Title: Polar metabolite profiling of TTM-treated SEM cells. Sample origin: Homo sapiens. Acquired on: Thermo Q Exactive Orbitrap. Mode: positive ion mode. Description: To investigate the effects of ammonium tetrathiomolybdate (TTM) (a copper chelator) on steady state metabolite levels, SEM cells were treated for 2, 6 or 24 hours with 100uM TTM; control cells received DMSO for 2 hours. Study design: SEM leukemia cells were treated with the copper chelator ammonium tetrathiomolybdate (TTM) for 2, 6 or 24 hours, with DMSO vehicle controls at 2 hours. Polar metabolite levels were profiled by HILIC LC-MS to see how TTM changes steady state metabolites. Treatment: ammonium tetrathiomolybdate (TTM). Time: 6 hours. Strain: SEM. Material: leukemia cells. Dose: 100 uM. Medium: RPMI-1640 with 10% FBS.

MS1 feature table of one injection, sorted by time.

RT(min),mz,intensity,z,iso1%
11.18,271.045,2.0e5,-,-
11.18,374.072,1.9e5,-,-
11.18,325.136,1.1e5,-,-
11.20,327.081,4.9e5,-,-
11.20,419.082,2.0e5,-,-
11.20,705.942,1.5e5,-,-
11.20,447.077,1.5e5,-,-
11.20,347.060,1.4e5,-,-
11.20,389.072,1.4e5,-,-
11.20,170.082,1.4e5,-,-
11.22,381.044,4.1e5,-,-
11.22,333.044,3.2e5,-,-
11.22,342.104,3.0e5,-,-
11.22,252.993,2.9e5,-,-
11.22,325.077,2.5e5,-,-
11.22,329.049,2.4e5,-,-
11.22,379.088,1.9e5,-,-
11.22,387.054,1.7e5,-,-
11.22,526.142,1.1e5,-,-
11.22,476.105,1.1e5,-,-
11.22,367.135,1.0e5,-,-
11.22,330.030,9.4e4,-,-
11.24,277.104,8.6e5,-,-
11.24,128.144,1.3e5,-,-
11.24,407.130,1.0e5,-,-
11.24,234.098,1.0e5,-,-
11.24,286.250,8.8e4,-,-
11.26,350.157,8.9e5,1,14
11.26,363.152,4.3e5,-,-
11.26,390.104,4.0e5,-,-
11.26,243.051,3.2e5,-,-
11.26,346.078,3.2e5,-,-
11.26,418.099,2.7e5,-,-
11.26,414.126,2.4e5,-,-
11.26,362.072,2.2e5,-,-
11.26,442.121,2.1e5,-,-
11.26,404.027,2.0e5,-,-
11.26,331.078,1.5e5,-,-
11.26,261.061,1.5e5,-,-
11.26,484.278,1.4e5,-,-
